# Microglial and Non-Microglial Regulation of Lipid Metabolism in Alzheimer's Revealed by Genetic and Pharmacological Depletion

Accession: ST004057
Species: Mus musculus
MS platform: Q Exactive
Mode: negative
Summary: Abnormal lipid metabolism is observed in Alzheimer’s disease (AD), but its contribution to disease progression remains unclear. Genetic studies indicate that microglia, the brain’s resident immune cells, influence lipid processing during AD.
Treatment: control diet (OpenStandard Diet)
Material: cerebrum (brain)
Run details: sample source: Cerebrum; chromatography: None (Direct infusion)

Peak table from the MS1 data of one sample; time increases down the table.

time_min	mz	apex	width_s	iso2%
0.59	639.233	2.0e4	4	-
0.60	635.338	2.4e4	8	-
0.60	658.442	1.9e4	4	-
0.61	904.945	2.0e4	7	-
0.61	815.560	1.9e4	5	-
0.61	564.582	1.9e4	5	-
0.62	968.940	2.1e4	4	-
0.62	676.441	1.8e4	7	-
0.63	868.559	2.9e4	18	-
0.63	658.213	2.5e4	18	-
0.63	630.375	2.4e4	17	-
0.63	556.315	2.3e4	4	-
0.63	758.495	1.9e4	7	-
0.63	892.615	1.9e4	5	-
0.64	581.512	2.8e4	7	-
0.64	784.483	2.8e4	9	-
0.64	758.386	2.5e4	28	-
0.64	844.604	2.5e4	18	-
0.64	560.452	2.3e4	4	-
0.64	826.455	2.2e4	9	-
0.64	776.434	2.2e4	5	-
0.64	645.952	2.0e4	4	-
0.64	584.949	2.8e4	15	-
0.64	826.431	2.4e4	4	-
0.64	768.543	2.0e4	7	-
0.66	723.514	2.6e4	16	-
0.66	580.336	1.7e4	5	-
0.67	770.392	1.8e4	5	-
0.67	805.470	1.7e4	5	-
0.68	558.330	1.7e4	5	-
0.68	722.969	1.7e4	4	-
0.69	754.572	2.3e4	6	-
0.69	911.557	2.0e4	4	-
0.69	575.268	1.8e4	3	-
0.69	789.525	1.8e4	5	-
0.70	654.309	2.6e4	5	-
0.70	673.391	2.4e4	21	-
0.70	766.513	2.3e4	12	-
0.70	775.529	1.8e4	5	-
0.70	766.568	2.9e4	16	-
